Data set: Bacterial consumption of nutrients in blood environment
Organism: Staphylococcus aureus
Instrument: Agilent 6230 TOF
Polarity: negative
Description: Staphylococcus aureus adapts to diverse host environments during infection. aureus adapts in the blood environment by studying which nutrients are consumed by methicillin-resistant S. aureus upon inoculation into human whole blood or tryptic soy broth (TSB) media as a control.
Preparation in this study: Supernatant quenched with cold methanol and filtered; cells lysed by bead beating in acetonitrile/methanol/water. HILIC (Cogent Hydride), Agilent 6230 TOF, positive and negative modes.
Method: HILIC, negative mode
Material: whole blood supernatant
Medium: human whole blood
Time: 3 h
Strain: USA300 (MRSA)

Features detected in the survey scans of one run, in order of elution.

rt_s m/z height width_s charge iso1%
698 312.034 1.1e4 16 - -
698 274.105 9.1e3 13 - -
698 535.075 8.3e3 12 - -
698 248.037 8.1e3 7 - -
698 266.074 7.2e3 11 - -
699 176.044 2.0e4 17 - -
699 486.132 1.0e4 6 - -
699 1038.011 8.0e3 11 - -
700 328.173 1.9e4 6 1 25
700 240.083 1.0e4 18 - -
700 418.142 1.0e4 8 - -
700 554.119 6.8e3 4 - -
700 366.130 6.1e3 6 - -
701 286.029 1.2e4 6 - -
702 445.055 1.7e4 16 - -
702 513.045 9.9e3 15 - -
702 182.988 9.4e3 24 - -
702 597.005 7.9e3 16 - -
702 255.964 6.6e3 9 - -
703 136.991 2.5e4 8 - -
703 339.222 1.7e4 17 1 31
703 224.997 1.3e4 38 - -
703 529.017 1.0e4 14 - -
703 581.031 6.2e3 7 - -
703 731.312 6.1e3 12 2 65
704 642.291 2.0e4 6 1 36
704 335.043 8.3e3 11 - -
705 285.152 2.7e4 6 1 16
705 213.959 2.0e4 10 - -
705 188.967 9.6e3 22 - -
705 177.080 9.5e3 8 - -
705 189.040 9.0e3 13 - -
705 403.031 6.2e3 12 - -
705 152.997 6.1e3 15 - -
706 297.046 3.7e4 15 1 16
706 191.102 3.1e4 15 - -
706 131.081 3.0e4 12 - -
706 145.976 1.9e4 42 - -
706 421.144 1.9e4 17 - -
706 206.960 1.8e4 19 - -
